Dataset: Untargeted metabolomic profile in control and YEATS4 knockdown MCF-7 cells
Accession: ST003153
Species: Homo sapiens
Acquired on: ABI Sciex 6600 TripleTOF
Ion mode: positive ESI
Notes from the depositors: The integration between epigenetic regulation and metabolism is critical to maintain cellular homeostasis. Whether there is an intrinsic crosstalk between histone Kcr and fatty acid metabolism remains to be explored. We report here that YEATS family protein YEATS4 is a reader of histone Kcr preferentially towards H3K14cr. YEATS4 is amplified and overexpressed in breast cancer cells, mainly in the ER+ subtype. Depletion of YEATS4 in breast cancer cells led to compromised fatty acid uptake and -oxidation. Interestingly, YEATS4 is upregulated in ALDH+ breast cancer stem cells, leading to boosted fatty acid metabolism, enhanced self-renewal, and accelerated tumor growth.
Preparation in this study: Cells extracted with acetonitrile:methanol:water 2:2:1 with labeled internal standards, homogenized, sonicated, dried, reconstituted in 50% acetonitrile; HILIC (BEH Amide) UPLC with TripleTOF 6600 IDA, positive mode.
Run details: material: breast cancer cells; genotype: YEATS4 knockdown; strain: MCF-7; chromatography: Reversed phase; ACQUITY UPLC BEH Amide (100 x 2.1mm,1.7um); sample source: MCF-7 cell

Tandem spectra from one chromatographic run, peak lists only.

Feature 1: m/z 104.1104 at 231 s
strong (>30%): 58.066 60.082
medium (5-30%): 44.050 45.034 59.076 71.077 104.110
weak (<5%): 41.903 42.034 43.019 45.996 49.010 50.040 56.957 61.068 62.013 62.994 65.065 69.062 72.003 77.976 79.901 81.088 83.065 84.094 86.005 86.963 88.925 101.892

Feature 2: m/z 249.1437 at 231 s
strong (>30%): 58.069 60.082 98.976 103.059 106.969 131.061
medium (5-30%): 43.028 56.963 100.995 155.037 156.096 156.908 157.116 158.923 160.077 160.211 165.149 167.056 169.139 176.131 176.932 177.920 180.024 182.190 184.983 185.984 189.011 190.203 197.026 204.083 205.187 206.090 207.051 210.053 214.920 231.107

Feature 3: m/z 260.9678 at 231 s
strong (>30%): 98.977
medium (5-30%): 61.023 83.001 99.982 100.992 102.972 111.006 132.044 141.042 145.061 147.043 168.016 181.087 201.097 247.159
weak (<5%): 167.029 168.834 169.020 172.943 175.105 176.027 176.999 177.960 179.934 180.139 180.936 182.196 189.089 190.130 192.248 198.934 199.998 202.936 215.931 226.886 229.101

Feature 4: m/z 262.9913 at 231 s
strong (>30%): 54.030 82.991 98.978 101.006 115.025 116.078 136.066 141.876 143.037 145.103 154.939 157.079 175.088 178.037 199.103 211.115 232.091 233.102 245.101 253.021
medium (5-30%): 178.840 179.154 179.977 180.143 182.027 182.167 183.090 186.011 188.016 190.033 198.122 200.897 201.101 202.062 202.224 202.928

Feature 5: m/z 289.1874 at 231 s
strong (>30%): 57.035 100.040 146.925 224.070
medium (5-30%): 54.036 118.055 129.859 138.057 154.936 156.080 156.944 172.939 174.076 174.962 175.803 177.879 179.970 182.025 182.970 183.128 186.032 186.902 188.077 189.063 190.972 194.105 198.191 198.940 200.016 200.820 200.959 201.916 202.928 216.965 261.753 263.113

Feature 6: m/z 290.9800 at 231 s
strong (>30%): 46.037 52.949 55.041 59.062 72.088 128.990 146.925 151.015 159.039 176.943 189.015 190.917 200.042 202.956 218.950 238.808 243.217 273.099
medium (5-30%): 177.074 178.042 178.863 179.987 180.179 180.857 183.977 185.060 186.170 187.153 189.907 195.948 200.949 207.778 210.059 211.127 212.191 213.057

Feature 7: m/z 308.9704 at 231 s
strong (>30%): 59.063 98.980
medium (5-30%): 42.033 83.086 122.074 128.989 133.104 136.066 143.005 152.054 154.941 163.970 170.076 188.075 191.026 194.931 199.950 200.159 201.081 203.018 203.255 203.969 205.793 205.922 206.954 207.197 207.990 212.928 217.031 227.015 236.946 256.978 260.908 273.025 274.986 298.357

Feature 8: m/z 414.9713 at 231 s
strong (>30%): 256.978
medium (5-30%): 46.020 46.941 47.972 98.976 126.097 136.034 196.941 197.073 212.973 214.957 234.982 248.967 252.970 262.980 266.947 270.913 274.958 282.919 296.997 298.979 302.217 303.141 303.344 304.886 305.851 306.281 306.382 307.286 309.363 310.960 313.336 313.961 325.006 354.970 411.772

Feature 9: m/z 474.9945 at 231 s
strong (>30%): 342.941 354.943 414.970
medium (5-30%): 146.124 214.963 252.974 256.973 262.987 270.925 280.977 282.919 288.960 312.931 313.311 316.986 318.344 321.168 323.022 324.947 326.959 329.835 330.992 331.388 331.954 333.153 346.191 347.429 347.877 360.955 370.926 372.951 383.919 384.955 432.991 433.995 457.228

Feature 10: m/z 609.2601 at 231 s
strong (>30%): 609.256
medium (5-30%): 141.891 155.915 170.100 342.938 370.980 371.118 371.245 372.967 375.838 376.713 377.003 378.970 380.240 381.148 399.267 409.790 416.417 417.036 417.952 418.441 418.872 424.894 425.346 426.015 429.029 429.183 432.959 440.291 442.376 442.704 449.200 459.041 549.015 571.071 607.381

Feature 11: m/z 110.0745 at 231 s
strong (>30%): 40.978 43.917 47.918 50.039 52.083 56.052 56.926 59.957 61.010 66.035 67.047 70.890 72.053 73.003 75.000 77.039 81.046 83.066 84.885 85.084 91.058 91.924 92.914 93.946 95.961 97.952 99.067 99.934 100.984 101.972 103.907 105.999

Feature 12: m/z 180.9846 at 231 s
strong (>30%): 98.978
medium (5-30%): 54.987
weak (<5%): 56.967 71.953

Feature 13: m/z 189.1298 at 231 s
strong (>30%): 98.978
medium (5-30%): 54.987 56.966
weak (<5%): 71.954 75.059 84.085 86.097 100.992 106.965

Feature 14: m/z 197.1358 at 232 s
strong (>30%): 82.068 151.127 197.138
medium (5-30%): 55.054 55.935 84.016 98.976 110.064 114.951 122.086 125.001 134.103 135.037 142.963
weak (<5%): 56.970 67.045 70.071 70.963 71.933 87.007 91.055 96.996 111.995 113.963 123.095 128.052 136.079 137.121 138.031 150.096 152.070 152.929 155.977 176.062 187.798 190.240

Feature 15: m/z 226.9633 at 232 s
strong (>30%): 56.048 84.084 84.997 98.978 102.009 102.969 112.922 126.023 154.938 181.142
medium (5-30%): 65.028 71.051 72.028 96.081 107.053 110.050 122.971 129.104 130.094 144.897 145.926 146.111 147.077 147.854 149.999 152.110 155.141 156.191 159.113 163.977 167.132 167.812 167.987 170.219 170.995 209.099

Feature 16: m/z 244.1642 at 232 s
strong (>30%): 85.030 112.053
weak (<5%): 55.056 57.036 60.080 83.051 84.084 95.026 101.066 185.085

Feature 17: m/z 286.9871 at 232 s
strong (>30%): 154.939 196.949 198.966 214.957
medium (5-30%): 71.954 98.983 111.048 112.931 136.065 145.093 153.054 155.044 155.973 172.949 182.934 185.027 187.817 188.828 189.955 191.154 191.837 192.768 193.001 199.978 202.084 205.026 205.835 207.000 208.126 208.948 209.168 210.081 210.240 210.974 222.810 226.979

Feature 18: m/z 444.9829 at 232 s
strong (>30%): 312.933 354.946 384.960
medium (5-30%): 137.027 154.938 172.939 214.963 256.960 270.932 279.248 282.919 296.931 297.923 298.908 299.857 300.907 302.097 305.976 307.032 308.919 311.972 313.844 313.953 314.372 315.175 315.719 316.188 317.146 324.998 330.956 338.668 341.033 341.937 366.950 372.961 405.800

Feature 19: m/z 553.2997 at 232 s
strong (>30%): 121.105 155.013 163.155 219.225 311.272 317.084 535.285
medium (5-30%): 237.232 245.117 312.933 342.985 346.948 350.188 352.337 355.086 358.096 358.322 371.977 376.945 378.038 380.260 384.935 388.941 391.223 399.283 402.373 402.942 403.247 408.945 410.410 410.900 415.150 432.918 456.669 482.322 504.282

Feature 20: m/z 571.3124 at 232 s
strong (>30%): 311.270 450.986
medium (5-30%): 98.987 155.016 169.128 207.899 237.232 312.081 312.285 317.071 330.977 335.093 371.126 372.845 374.075 374.243 381.269 391.239 396.970 397.188 399.064 399.295 421.364 423.831 426.288 427.947 428.947 429.291 431.329 431.977 433.456 451.990 452.961 459.005 492.979 536.290

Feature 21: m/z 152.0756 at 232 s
strong (>30%): 107.075
medium (5-30%): 79.058 80.053 92.053 106.067 108.081 110.037 134.069 135.036 152.079
weak (<5%): 40.908 44.023 45.983 50.049 53.914 54.036 59.017 60.079 64.042 64.911 66.971 69.975 73.884 77.038 78.037 83.938 108.917 109.052 111.026 114.877 116.963 117.885 120.118 124.055 138.867 140.955

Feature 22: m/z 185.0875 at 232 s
strong (>30%): 102.971
medium (5-30%): 83.001 84.000 112.010
weak (<5%): 40.009 41.005 43.021 43.956 58.985 67.935 70.070 75.947 79.051 100.991 102.010 104.043 107.076 108.079 109.038 111.008 112.922 125.033 132.078 134.057 134.822 135.937 136.084 137.042 138.153 139.868 140.101 143.860 152.075 152.807 177.881 185.088

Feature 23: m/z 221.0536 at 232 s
strong (>30%): 48.965 50.988 51.943 54.985 59.052 72.084 76.024 98.977 129.931 131.070 134.103 135.099 148.991 151.137 158.083 158.854 159.032 160.866 161.037 161.971 162.089 162.813 163.199 163.813 164.069 166.078 166.845 168.071 173.941 174.943 175.057 175.987 178.132 186.086 189.091 198.215

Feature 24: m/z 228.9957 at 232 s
strong (>30%): 70.066 86.098 116.074 146.922 183.100
medium (5-30%): 42.963 44.051 46.066 47.908 55.929 56.968 57.937 88.026 91.094 94.943 98.983 100.003 102.929 118.055 128.052 138.962 147.811 148.002 148.896 150.034 153.044 155.938 156.040 156.970 158.041 165.120 166.086 166.205 168.897 173.134 182.976

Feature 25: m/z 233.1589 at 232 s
strong (>30%): 74.060
medium (5-30%): 56.050 57.035 83.004 85.029 86.100 160.953
weak (<5%): 44.049 70.065 84.050 101.009 113.014 116.071 127.031 132.105 140.927 142.127 142.971 143.158 144.108 145.825 147.016 149.013 154.171 154.936 156.084 158.049 158.934 160.211 163.847 171.956 172.943 174.193 174.794 175.140 183.084

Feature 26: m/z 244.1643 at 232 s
strong (>30%): 85.030 112.053
medium (5-30%): 83.052
weak (<5%): 46.066 55.058 57.036 60.084 69.048 94.042 95.026 101.063 101.956 111.006 144.110

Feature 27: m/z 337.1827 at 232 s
strong (>30%): 198.104 216.111
medium (5-30%): 85.030 112.053 122.074
weak (<5%): 42.039 51.998 59.064 76.032 83.051 86.977 101.020 119.873 126.034 144.091 152.086 174.028 180.088 182.086 185.087 228.997 238.009 239.934 240.252 241.085 241.891 275.128 277.017 277.813 279.108 283.116 298.279 314.935 315.364 320.207 337.185

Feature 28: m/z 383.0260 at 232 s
strong (>30%): 182.093 214.970 220.962 228.993 250.982 286.993 292.988 323.017 341.007
medium (5-30%): 53.894 122.061 145.029 180.976 207.802 210.993 222.978 226.966 236.953 244.967 251.963 253.939 256.976 268.976 272.264 276.222 280.965 282.740 283.097 285.986 288.020 298.119 301.031 304.957 308.966 356.661 362.703

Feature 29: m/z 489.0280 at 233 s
strong (>30%): 86.097 296.956 338.965 356.987 368.974 376.981 387.377 428.997
medium (5-30%): 120.056 131.140 182.087 183.094 194.819 228.204 250.976 266.945 271.186 286.974 302.992 325.031 326.980 340.906 358.226 359.858 360.915 362.751 363.059 365.377 385.934 387.930 398.921 410.949 435.454 447.011 459.240 472.157

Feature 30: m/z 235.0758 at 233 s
strong (>30%): 48.065 57.074 59.060 70.067 83.000 84.054 86.105 101.061 107.085 111.045 112.048 123.056 127.028 139.028 143.020 146.971 148.025 157.037 169.215 169.894 171.190 175.006 176.101 176.889 190.060 192.156 223.112 223.745 223.894 224.054 224.256 225.898 226.088 226.287 226.930 227.935

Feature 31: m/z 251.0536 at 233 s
strong (>30%): 98.978 223.986
medium (5-30%): 56.049 56.966 61.012 104.057 112.987 116.987 128.989 131.005 143.005 161.017 191.028 196.973
weak (<5%): 59.051 71.051 82.981 83.954 100.994 120.090 127.058 130.064 136.048 149.018 152.955 155.008 156.075 160.019 161.155 162.800 164.038 164.164 164.808 206.156 222.095 235.823

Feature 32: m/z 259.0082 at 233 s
strong (>30%): 98.978 99.982 104.908 126.070 127.074 128.990 154.932 155.067 156.031 187.026
medium (5-30%): 57.006 58.069 100.975 102.056 112.024 118.133 140.076 141.047 156.928 157.092 176.934 177.196 178.076 178.962 179.137 179.881 180.202 181.050 187.933 190.066 190.867 194.082 225.062 240.969 241.131 242.092

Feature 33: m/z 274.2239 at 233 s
strong (>30%): 44.049 77.015 84.084 86.098 90.948 98.977 122.993 127.071 129.107 131.019 144.110 156.981 170.050 171.004 171.203 172.939 175.896 178.070 179.073 180.991 181.093 183.987 184.878 187.954 191.026 192.148 193.124 196.121 198.017 201.053 201.807 204.003 215.060 218.005 256.226 257.003

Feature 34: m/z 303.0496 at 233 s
strong (>30%): 56.953 59.062 60.060 76.025 79.048 89.995 98.976 112.053 121.973 166.932 169.108 182.953 191.851 198.974 204.037 212.920 224.980 268.195 274.085 274.252
medium (5-30%): 189.984 190.192 190.919 191.170 193.966 195.117 195.999 197.101 197.972 200.012 200.135 202.088 203.776 207.007 208.088 212.195

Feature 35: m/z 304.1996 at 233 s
strong (>30%): 74.060 86.100
medium (5-30%): 44.049 69.071 84.048 91.058 127.090 142.129 173.102 187.151 191.110
weak (<5%): 69.885 85.032 90.055 98.974 104.995 112.016 113.076 116.074 125.110 133.085 133.986 141.104 145.105 152.113 157.081 166.791 203.066 227.922 228.151 230.767 231.041 256.955 259.727 269.094 286.186

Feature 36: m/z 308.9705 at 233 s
strong (>30%): 59.061
medium (5-30%): 42.037 56.967 74.061 86.100 98.981 116.931 122.069 128.986 136.061 142.037 143.044 154.936 170.067 183.010 188.087 189.011 191.036 194.933 211.087 218.753 227.010 232.054 236.944 306.956
weak (<5%): 193.239 195.237 196.908 197.192 198.095 199.103 203.122 205.892 208.017 209.044 212.764

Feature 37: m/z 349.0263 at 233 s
strong (>30%): 59.062 84.889 119.089 121.886 141.995 147.084 184.955 196.957 198.960 204.035 210.966 226.953 232.980 240.904 256.976 288.996 303.178 332.812
medium (5-30%): 208.059 209.945 212.111 212.949 214.041 214.179 218.262 219.954 223.276 229.744 231.862 237.206 237.938 239.130 239.876 239.984 242.825 244.198

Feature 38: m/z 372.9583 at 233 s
strong (>30%): 184.958 196.149 198.984 199.986 202.964 240.935 256.980 312.931
medium (5-30%): 42.054 98.977 123.060 154.945 156.961 174.949 214.154 214.963 216.867 218.952 230.945 231.757 232.967 235.797 235.987 236.989 242.000 242.989 244.972 250.971 257.720 258.955 260.037 270.010 272.002 282.917 290.990 328.876

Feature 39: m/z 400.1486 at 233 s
strong (>30%): 79.950 80.077 136.068 156.952 182.087 184.960 192.057 219.071 226.042 244.967 247.066 256.971 266.945 267.924 271.332 272.811 273.002 274.848 276.050 278.024 278.960 284.110 284.835 285.932 287.190 287.309 301.016 323.005 327.974 332.805 334.998 339.993 358.817 358.974 366.022 373.274

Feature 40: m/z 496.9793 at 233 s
strong (>30%): 244.961 256.973 414.975
medium (5-30%): 149.136 186.777 247.072 260.092 312.270 324.302 326.771 326.975 327.961 329.398 331.770 332.031 332.320 334.980 336.984 338.994 340.927 342.257 345.818 347.003 347.977 350.927 351.399 352.981 364.920 377.074 381.228 385.733 386.818 395.993 434.988 436.957 453.150
